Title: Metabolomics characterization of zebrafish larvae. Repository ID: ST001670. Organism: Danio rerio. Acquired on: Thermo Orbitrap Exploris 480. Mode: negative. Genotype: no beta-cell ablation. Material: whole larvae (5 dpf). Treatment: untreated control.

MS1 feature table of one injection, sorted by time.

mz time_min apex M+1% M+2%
176.859 3.69 9.7e4 - -
577.290 3.69 8.2e4 - -
782.477 3.69 8.1e4 - -
578.283 3.69 7.8e4 - -
274.023 3.69 6.5e4 - -
584.349 3.70 6.3e5 29 31
92.928 3.70 5.3e5 - -
269.007 3.70 3.6e5 - -
860.500 3.70 2.0e5 - -
185.005 3.70 1.8e5 - -
277.060 3.70 1.6e5 - -
241.997 3.70 1.3e5 - -
271.004 3.70 1.3e5 - -
372.304 3.70 1.1e5 - -
224.082 3.70 1.1e5 - -
210.932 3.70 1.1e5 - -
277.007 3.70 9.2e4 - -
582.333 3.70 9.0e4 - -
254.045 3.70 8.9e4 - -
234.034 3.70 7.1e4 - -
554.302 3.71 7.4e5 30 -
173.004 3.71 2.9e5 - -
464.315 3.71 1.4e5 - -
582.377 3.71 9.9e4 - -
217.028 3.71 9.7e4 - -
220.070 3.71 7.7e4 - -
279.004 3.71 7.0e4 - -
542.303 3.71 6.6e4 - -
562.336 3.71 6.6e4 - -
211.028 3.71 6.5e4 - -
565.362 3.72 2.3e5 - -
182.862 3.72 8.1e4 - -
132.868 3.75 2.5e5 - -
568.362 3.75 8.5e4 - -
116.929 3.76 4.3e5 - -
545.321 3.76 1.5e5 - -
286.912 3.76 7.4e4 - -
85.004 3.78 6.1e5 - -
94.991 3.78 1.1e5 - -
524.278 3.79 7.2e5 - -
544.318 3.79 6.0e5 - -
211.061 3.79 4.0e5 - -
554.345 3.79 3.8e5 35 -
208.935 3.79 2.9e5 - -
540.330 3.79 2.9e5 31 15
241.030 3.79 2.5e5 - -
528.286 3.79 2.2e5 23 -
546.315 3.79 2.2e5 22 -
342.109 3.79 1.4e5 - -
219.072 3.79 1.3e5 - -
328.045 3.79 1.2e5 - -
572.349 3.79 8.7e4 - -
492.346 3.79 8.1e4 - -
588.260 3.79 7.3e4 - -
247.119 3.79 6.8e4 - -
839.516 3.79 6.7e4 - -
85.030 3.80 4.1e5 - -
158.939 3.80 2.2e5 - -
82.972 3.80 2.1e5 - -
221.081 3.80 1.8e5 - -
612.380 3.80 1.4e5 46 52
175.001 3.80 1.3e5 - -
177.023 3.80 9.4e4 - -
504.310 3.80 7.8e4 - -
136.863 3.81 8.4e4 - -
80.975 3.85 4.1e5 - -
659.057 3.85 1.3e5 - -
586.366 3.85 1.3e5 34 -
661.054 3.85 7.1e4 - -
190.039 3.85 6.7e4 - -
89.970 3.86 7.6e4 - -
183.007 3.87 4.1e5 - -
358.017 3.87 3.4e5 - -
257.064 3.87 1.9e5 - -
70.946 3.87 1.9e5 - -
243.028 3.87 1.4e5 - -
498.263 3.87 1.0e5 - -
99.926 3.87 8.3e4 - -
499.656 3.87 7.8e4 - -
808.492 3.88 5.7e5 54 18
506.325 3.88 4.2e5 30 -
72.943 3.88 1.6e5 - -
516.286 3.88 1.2e5 - -
517.325 3.88 7.9e4 - -
197.973 3.88 7.2e4 - -
492.310 3.88 6.6e4 - -
140.976 3.89 2.0e5 - -
142.973 3.89 2.0e5 - -
195.976 3.89 1.7e5 - -
476.278 3.89 1.1e5 - -
838.006 3.89 9.9e4 108 -
87.973 3.89 8.8e4 - -
329.483 3.89 7.9e4 - -
356.983 3.89 6.9e4 - -
193.979 3.90 1.3e5 - -
640.411 3.91 6.4e4 - -
466.294 3.93 2.3e5 - -
494.325 3.93 2.2e5 26 -
516.323 3.93 2.1e5 - -
343.072 3.93 1.5e5 24 -
286.003 3.93 1.4e5 - -
196.029 3.93 9.4e4 - -
502.270 3.94 9.5e4 - -
518.320 3.94 6.8e4 44 -
864.522 3.94 6.6e4 - -
92.928 3.95 4.9e5 - -
94.925 3.95 3.3e5 - -
177.860 3.95 1.4e5 - -
100.934 3.95 9.8e4 - -
144.923 3.95 7.6e4 - -
332.045 3.96 7.0e5 16 -
85.029 3.96 3.6e5 - -
192.067 3.96 2.2e5 - -
180.860 3.96 1.9e5 - -
218.970 3.96 1.4e5 - -
178.859 3.96 1.4e5 - -
268.023 3.96 1.3e5 - -
300.040 3.96 1.3e5 - -
71.014 3.96 1.2e5 - -
183.056 3.96 1.1e5 - -
251.081 3.96 1.0e5 - -
344.907 3.96 9.0e4 - -
329.054 3.96 8.7e4 - -
195.044 3.96 8.2e4 - -
152.002 3.97 6.1e5 - -
278.090 3.97 5.9e5 - -
233.030 3.97 5.5e5 - -
255.028 3.97 5.0e5 - -
441.080 3.97 4.2e5 17 29
223.001 3.97 2.6e5 - -
169.834 3.97 2.5e5 - -
199.011 3.97 2.0e5 - -
180.067 3.97 2.0e5 - -
232.048 3.97 1.7e5 - -
257.025 3.97 1.7e5 - -
205.035 3.97 1.5e5 - -
208.061 3.97 1.4e5 - -
237.017 3.97 1.3e5 - -
461.114 3.97 1.3e5 - -
111.020 3.97 1.2e5 - -
145.014 3.97 1.2e5 - -
173.046 3.97 1.2e5 - -
87.020 3.97 1.1e5 - -
314.066 3.97 1.1e5 - -
224.999 3.97 9.8e4 - -
210.077 3.97 9.0e4 - -
167.035 3.97 8.9e4 - -
241.012 3.97 7.8e4 - -
237.055 3.97 7.5e4 - -
220.098 3.97 6.7e4 - -
259.130 3.97 6.6e4 - -
258.054 3.98 7.1e5 15 45
356.099 3.98 3.7e5 17 -
104.025 3.98 2.9e5 - -
273.128 3.98 2.8e5 15 -
137.036 3.98 2.8e5 - -
508.341 3.98 2.4e5 21 -
378.077 3.98 2.3e5 29 -
112.999 3.98 1.2e5 - -
183.016 3.98 1.2e5 - -
352.013 3.98 9.0e4 - -
277.096 3.99 3.4e5 13 -
373.078 3.99 1.9e5 - -
116.024 3.99 1.3e5 - -
438.104 3.99 8.1e4 - -
85.004 4.02 7.2e5 - -
116.929 4.02 5.2e5 - -
242.123 4.02 2.3e5 - -
475.172 4.02 1.0e5 - -
260.041 4.02 8.1e4 - -
154.026 4.03 6.2e5 - -
186.114 4.03 5.1e5 - -
79.030 4.03 4.8e5 - -
279.093 4.03 2.1e5 - -
138.067 4.03 1.7e5 - -
341.051 4.03 9.1e4 - -
443.168 4.03 7.2e4 - -
440.120 4.03 6.9e4 - -
210.044 4.04 2.2e5 - -
280.037 4.04 1.6e5 - -
158.082 4.04 7.7e4 - -
155.866 4.05 1.4e5 - -
99.009 4.06 6.6e5 - -
166.103 4.06 6.0e5 - -
162.023 4.06 2.5e5 - -
141.019 4.06 2.5e5 - -
115.040 4.06 2.0e5 - -
153.869 4.06 2.0e5 - -
168.037 4.06 8.4e4 - -
617.273 4.06 7.6e4 43 -
470.130 4.06 7.4e4 - -
85.030 4.07 3.9e5 - -
893.544 4.07 2.7e5 53 -
896.544 4.07 1.5e5 50 -
165.099 4.07 8.3e4 - -
117.056 4.08 5.1e5 - -
117.028 4.10 4.6e5 - -
166.051 4.10 3.6e5 10 -
117.056 4.13 5.2e5 - -
159.030 4.13 1.6e5 - -
153.086 4.14 3.4e5 - -
869.545 4.15 7.5e4 - -
263.044 4.16 8.0e4 - -
85.030 4.17 3.5e5 - -
193.086 4.17 3.2e5 - -
106.041 4.17 1.9e5 - -
88.004 4.19 4.2e5 - -
187.072 4.19 8.8e4 - -
137.986 4.19 8.8e4 - -
141.019 4.20 1.9e5 - -
131.010 4.20 1.0e5 - -
201.077 4.21 7.2e4 - -
101.024 4.22 2.1e5 - -
165.041 4.22 1.8e5 - -
277.086 4.22 1.8e5 - -
239.060 4.23 7.2e4 - -
313.079 4.24 6.9e4 - -
116.929 4.25 5.5e5 - -
95.025 4.25 2.5e5 - -
259.112 4.25 9.1e4 - -
85.029 4.27 3.3e5 - -
105.038 4.27 1.1e5 - -
247.046 4.27 8.2e4 - -
174.964 4.27 8.0e4 - -
219.051 4.30 2.7e5 - -
282.252 4.30 8.2e4 - -
85.004 4.31 6.8e5 - -
244.046 4.31 1.0e5 - -
201.040 4.33 2.7e5 - -
201.113 4.35 4.6e5 - -
234.080 4.35 3.7e5 - -
201.027 4.35 3.1e5 - -
172.958 4.35 1.7e5 - -
158.021 4.35 1.6e5 - -
331.065 4.35 1.3e5 - -
194.906 4.35 1.1e5 - -
115.015 4.35 1.1e5 - -
187.061 4.35 1.1e5 - -
187.025 4.36 3.3e5 - -
85.029 4.36 3.0e5 - -
389.055 4.36 7.5e4 - -
270.040 4.37 6.8e5 12 -
141.020 4.38 1.8e5 - -
280.031 4.38 1.1e5 - -
292.022 4.38 7.1e4 - -
272.037 4.40 2.5e5 - -
119.035 4.40 1.3e5 - -
115.004 4.40 1.2e5 - -
116.929 4.41 5.0e5 - -
297.059 4.41 2.8e5 - -
420.080 4.41 9.4e4 - -
635.195 4.42 1.1e5 - -
235.060 4.44 5.3e5 - -
88.004 4.44 4.5e5 - -
294.067 4.44 3.1e5 - -
420.098 4.44 2.6e5 - -
836.516 4.44 1.9e5 - -
171.030 4.44 1.2e5 - -
591.180 4.44 1.0e5 - -
551.136 4.44 8.8e4 - -
333.989 4.44 8.6e4 - -
298.042 4.44 8.1e4 - -
297.092 4.45 6.5e4 - -
159.939 4.46 2.7e5 - -
352.043 4.46 2.2e5 - -
354.040 4.46 7.3e4 - -
332.058 4.47 3.4e5 - -
234.048 4.47 1.9e5 - -
243.034 4.47 1.4e5 - -
215.073 4.47 7.7e4 - -
528.148 4.47 6.7e4 - -
79.030 4.48 4.9e5 - -
590.179 4.48 3.9e5 - -
611.158 4.48 9.2e4 - -
341.051 4.48 8.0e4 - -
77.015 4.48 7.1e4 - -
111.009 4.49 2.2e5 - -
161.936 4.49 1.4e5 - -
357.080 4.49 9.4e4 - -
204.942 4.49 8.5e4 - -
73.522 4.52 1.4e5 - -
819.529 4.52 9.4e4 - -
895.560 4.52 8.0e4 - -
234.043 4.52 7.0e4 - -
159.066 4.52 6.4e4 - -
85.030 4.53 3.5e5 - -
362.072 4.53 2.8e5 - -
229.997 4.53 1.9e5 - -
234.076 4.53 1.9e5 - -
848.545 4.53 1.7e5 - -
229.000 4.53 1.3e5 - -
266.015 4.54 9.1e4 - -
147.019 4.54 7.9e4 - -
276.029 4.54 7.2e4 - -
294.102 4.55 3.6e5 - -
117.056 4.55 2.6e5 - -
862.560 4.55 9.5e4 - -
178.037 4.55 8.0e4 - -
376.088 4.55 7.9e4 - -
230.998 4.55 6.9e4 - -
188.952 4.55 6.6e4 - -
105.017 4.56 8.9e4 - -
480.120 4.56 8.8e4 - -
222.063 4.57 1.1e5 - -
162.982 4.57 7.5e4 - -
205.029 4.57 7.3e4 - -
110.976 4.58 4.3e5 - -
80.965 4.59 4.8e5 - -
122.025 4.59 1.5e5 - -
849.547 4.59 1.2e5 - -
174.982 4.59 8.5e4 - -
207.040 4.59 7.7e4 - -
228.000 4.61 5.6e5 - -
88.004 4.61 4.7e5 - -
85.029 4.61 3.2e5 - -
146.025 4.61 1.2e5 - -
760.492 4.61 8.1e4 70 -
338.074 4.62 9.7e4 - -
259.076 4.62 8.7e4 - -
206.068 4.62 8.3e4 - -
405.104 4.62 7.9e4 - -
99.009 4.63 7.2e5 - -
162.077 4.63 6.5e4 - -
189.034 4.65 1.2e5 - -
196.045 4.65 9.8e4 - -
315.003 4.65 9.1e4 - -
346.046 4.66 7.3e5 13 3
79.030 4.66 6.0e5 - -
406.067 4.66 5.8e5 - -
845.545 4.66 3.2e5 - -
189.004 4.70 8.4e4 - -
303.003 4.71 2.7e5 11 -
377.055 4.71 1.0e5 - -
407.070 4.71 8.4e4 - -
245.103 4.71 7.0e4 - -
294.101 4.72 2.1e5 - -
219.015 4.72 1.0e5 - -
227.202 4.72 7.1e4 - -
294.113 4.74 1.1e5 - -
210.983 4.75 8.6e4 - -
111.009 4.76 4.6e5 - -
234.026 4.76 2.3e5 - -
71.014 4.76 1.8e5 - -
237.025 4.76 1.2e5 - -
837.525 4.76 1.0e5 - -
257.078 4.76 9.0e4 - -
174.013 4.76 8.4e4 - -
846.548 4.77 1.7e5 - -
486.111 4.77 9.4e4 - -
468.101 4.81 1.4e5 - -
191.020 4.82 4.2e5 - -
85.030 4.82 3.1e5 - -
208.986 4.82 2.2e5 - -
151.040 4.82 2.1e5 - -
295.067 4.82 1.6e5 - -
145.014 4.82 1.5e5 - -
347.026 4.82 8.4e4 - -
83.014 4.82 7.7e4 - -
269.106 4.82 6.9e4 - -
157.008 4.82 6.5e4 - -
103.004 4.83 2.2e5 - -
129.019 4.84 6.4e5 - -
112.988 4.84 3.4e5 7 -
254.015 4.84 3.3e5 - -
142.999 4.84 3.1e5 - -
133.060 4.84 1.4e5 - -
295.031 4.84 8.9e4 - -
216.015 4.85 4.3e5 11 -
172.098 4.85 3.7e5 11 -
104.025 4.85 3.4e5 - -
95.025 4.85 3.0e5 - -
200.998 4.85 1.8e5 - -
765.576 4.85 7.4e4 - -
343.098 4.86 1.1e5 - -
150.067 4.90 4.2e5 - -
278.090 4.91 3.7e5 - -
85.030 4.91 2.9e5 - -
349.098 4.91 2.5e5 - -
191.108 4.91 1.7e5 - -
888.576 4.91 1.2e5 57 -
263.140 4.91 1.1e5 - -
149.995 4.91 7.3e4 - -
106.078 4.91 6.6e4 - -
149.064 4.93 1.1e5 - -
871.560 4.98 4.2e5 56 -
875.563 4.98 1.5e5 - -
164.035 4.98 9.6e4 - -
323.062 4.99 1.6e5 - -
762.577 4.99 1.1e5 52 -
79.030 5.02 5.4e5 6 -
162.021 5.02 4.7e5 - -
109.041 5.02 2.6e5 - -
874.560 5.02 2.2e5 - -
103.004 5.02 1.9e5 - -
155.010 5.02 1.6e5 - -
117.028 5.02 1.2e5 - -
354.048 5.02 7.8e4 - -
87.045 5.02 7.0e4 - -
324.060 5.04 6.7e5 11 -
116.929 5.04 4.6e5 - -
